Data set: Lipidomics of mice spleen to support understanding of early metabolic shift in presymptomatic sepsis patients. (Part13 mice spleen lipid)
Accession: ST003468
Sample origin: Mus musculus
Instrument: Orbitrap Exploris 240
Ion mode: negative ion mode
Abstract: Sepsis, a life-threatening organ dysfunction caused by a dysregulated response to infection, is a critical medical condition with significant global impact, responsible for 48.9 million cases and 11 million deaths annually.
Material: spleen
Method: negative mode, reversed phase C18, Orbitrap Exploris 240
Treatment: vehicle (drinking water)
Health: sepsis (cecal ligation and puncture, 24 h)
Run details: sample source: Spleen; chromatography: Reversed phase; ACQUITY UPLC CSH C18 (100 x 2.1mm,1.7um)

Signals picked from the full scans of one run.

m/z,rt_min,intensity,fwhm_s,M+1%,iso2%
1122.192,2.02,2.8e5,3,62,-
738.015,2.02,2.6e5,5,40,55
701.968,2.02,2.5e5,4,-,-
679.062,2.02,2.3e5,5,-,-
724.007,2.02,2.3e5,6,-,-
681.024,2.02,2.0e5,4,-,-
508.875,2.02,1.8e5,9,-,-
618.057,2.02,1.8e5,4,-,-
638.833,2.02,1.6e5,6,-,-
705.009,2.02,1.6e5,5,-,-
1183.169,2.02,1.6e5,3,69,87
704.006,2.02,1.6e5,4,-,-
610.266,2.02,1.4e5,4,-,-
253.773,2.02,1.3e5,3,-,-
707.014,2.02,1.1e5,7,-,-
720.011,2.03,8.5e5,7,52,85
624.109,2.03,2.4e5,5,-,-
548.297,2.03,2.4e5,3,-,-
748.044,2.03,2.3e5,5,58,-
615.118,2.03,2.1e5,4,45,90
666.060,2.03,1.7e5,3,-,-
635.059,2.03,1.6e5,5,-,-
669.115,2.03,1.4e5,3,-,-
764.055,2.03,1.1e5,7,-,-
956.297,2.03,1.1e5,5,-,-
265.148,2.03,1.0e5,8,-,-
693.035,2.04,3.6e5,7,51,35
933.337,2.04,1.8e5,3,74,-
954.260,2.04,1.8e5,3,-,-
693.135,2.04,1.7e5,5,-,-
962.292,2.04,1.5e5,3,-,-
762.058,2.04,1.2e5,7,-,-
733.037,2.04,1.1e5,3,-,-
327.233,2.05,6.8e5,4,23,-
889.369,2.05,4.4e5,3,73,61
669.033,2.05,2.7e5,7,-,-
490.071,2.05,2.1e5,3,-,-
953.264,2.05,1.2e5,3,-,-
708.020,2.05,1.1e5,4,-,-
445.239,2.06,3.7e5,4,26,-
